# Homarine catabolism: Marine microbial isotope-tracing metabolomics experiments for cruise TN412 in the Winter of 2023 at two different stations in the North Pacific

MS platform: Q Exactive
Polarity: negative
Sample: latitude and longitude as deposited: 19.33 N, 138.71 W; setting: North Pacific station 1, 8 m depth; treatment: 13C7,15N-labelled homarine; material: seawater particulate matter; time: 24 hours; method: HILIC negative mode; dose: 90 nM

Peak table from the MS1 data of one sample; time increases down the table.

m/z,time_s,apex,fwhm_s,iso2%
62.991,369,7.0e4,13,-
116.933,369,5.4e4,21,-
101.980,369,4.9e4,20,-
62.984,370,2.0e5,14,-
231.944,370,6.3e4,11,-
273.077,371,1.1e5,11,-
325.185,371,4.6e4,10,-
212.017,372,4.3e4,70,-
80.916,372,3.6e4,7,-
89.023,373,7.8e4,21,-
473.283,373,5.0e4,11,-
115.075,374,1.8e5,44,-
61.036,374,1.0e5,23,-
129.018,374,4.7e4,37,-
227.202,375,4.4e4,8,-
91.039,376,1.4e5,16,-
61.027,376,6.6e4,17,-
172.007,376,3.4e4,17,-
115.003,377,3.6e4,17,-
214.081,379,1.3e5,28,-
95.975,379,3.4e4,20,-
184.007,380,6.5e4,50,-
79.956,380,3.3e4,13,-
101.980,380,2.9e4,18,-
107.035,381,1.3e5,8,-
66.008,381,4.1e4,7,-
139.975,382,4.1e4,19,-
148.112,383,3.5e4,21,-
71.013,385,1.7e5,31,-
144.060,385,1.0e5,19,-
101.023,385,4.1e4,13,-
212.876,385,3.6e4,16,-
114.935,385,8.6e4,10,-
61.027,385,8.0e4,14,-
72.008,385,3.0e4,8,-
143.057,386,3.9e4,8,-
151.039,387,4.3e4,5,-
146.024,387,4.0e4,54,-
99.019,388,4.0e4,14,-
94.992,388,3.2e4,13,-
83.024,389,1.8e5,7,-
133.032,389,2.2e4,8,-
107.035,391,1.9e5,4,-
109.040,391,1.5e5,5,-
91.029,391,1.5e5,5,-
82.040,391,7.6e4,11,-
65.997,391,7.0e4,11,-
68.013,391,6.7e4,15,-
145.051,391,5.6e4,15,-
120.056,391,4.7e4,12,-
123.055,391,4.5e4,7,-
211.279,391,3.0e4,6,-
207.066,392,5.6e4,29,-
238.128,394,5.8e4,163,-
92.024,394,4.9e4,12,-
311.169,394,4.6e4,36,-
122.071,394,2.3e4,9,-
61.027,395,7.2e4,13,-
114.935,396,6.8e4,7,-
87.008,396,4.9e4,14,-
206.163,396,3.0e4,9,-
144.975,397,3.8e4,23,-
61.004,398,8.2e4,15,-
222.970,399,3.1e4,7,-
84.950,400,6.9e4,52,-
72.992,400,4.4e4,39,-
250.037,400,3.7e4,6,-
239.107,400,2.6e4,6,-
157.050,400,2.2e4,9,-
88.987,401,1.9e5,28,-
96.969,403,2.9e4,12,-
214.081,404,1.4e5,76,-
61.011,404,5.0e4,12,-
79.956,404,2.9e4,6,-
355.188,404,2.7e4,8,-
294.904,405,1.0e5,6,-
560.876,405,4.5e4,9,-
154.947,405,3.0e4,8,-
377.983,405,2.7e4,6,-
283.630,406,4.4e4,61,-
151.039,406,3.8e4,18,-
61.027,407,6.8e4,17,-
157.011,407,3.6e4,7,-
248.901,408,2.9e4,7,-
115.003,408,3.2e4,18,-
227.202,408,2.9e4,6,-
138.940,408,2.8e4,7,-
123.901,410,2.6e4,6,-
139.975,411,3.4e4,15,-
164.071,411,2.6e4,5,-
145.051,412,4.0e4,4,-
61.017,413,7.4e4,52,-
199.170,413,4.8e4,43,-
120.056,413,4.5e4,6,-
117.018,417,3.0e4,10,-
61.115,419,2.1e5,9,-
228.070,420,4.4e4,15,-
211.278,420,3.8e4,17,-
239.113,420,3.5e4,58,-
239.107,420,3.4e4,10,-
